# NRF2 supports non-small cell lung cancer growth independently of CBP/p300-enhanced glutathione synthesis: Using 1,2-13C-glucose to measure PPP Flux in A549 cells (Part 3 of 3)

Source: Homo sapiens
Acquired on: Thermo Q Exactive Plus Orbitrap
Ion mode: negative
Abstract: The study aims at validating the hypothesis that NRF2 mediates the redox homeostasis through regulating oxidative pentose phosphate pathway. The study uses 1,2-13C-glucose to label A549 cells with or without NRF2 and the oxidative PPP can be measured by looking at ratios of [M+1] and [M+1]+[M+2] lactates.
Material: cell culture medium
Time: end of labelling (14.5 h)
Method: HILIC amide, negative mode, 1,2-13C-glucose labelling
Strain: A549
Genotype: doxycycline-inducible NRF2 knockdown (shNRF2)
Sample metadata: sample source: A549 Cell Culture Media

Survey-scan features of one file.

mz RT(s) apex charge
149.060 75 8.4e4 -
287.223 75 7.8e4 -
229.050 75 7.7e4 -
295.042 75 7.5e4 -
143.034 75 7.4e4 -
107.035 75 7.1e4 -
370.108 75 4.2e5 1
383.991 75 4.1e5 1
101.034 75 2.2e5 -
425.123 75 2.2e5 -
89.023 75 1.7e5 -
356.972 75 1.5e5 -
339.102 75 1.4e5 -
187.133 75 1.4e5 -
159.102 75 1.4e5 -
225.113 75 1.1e5 -
302.985 75 1.0e5 -
274.048 75 9.2e4 -
99.007 75 9.2e4 -
309.171 75 8.4e4 -
185.045 75 8.4e4 -
360.312 75 7.6e4 -
243.114 75 7.5e4 -
194.038 75 7.3e4 -
402.097 75 7.1e4 -
115.075 75 1.2e6 1
330.032 75 8.6e5 1
101.060 75 7.8e5 1
305.172 75 2.5e5 -
361.150 75 1.6e5 -
95.024 75 1.6e5 -
187.060 75 1.4e5 -
305.010 75 1.3e5 -
398.124 75 1.3e5 -
183.102 75 1.2e5 -
278.153 75 1.1e5 -
117.018 75 1.1e5 -
220.995 75 9.0e4 -
113.034 75 8.2e4 -
343.089 75 8.2e4 -
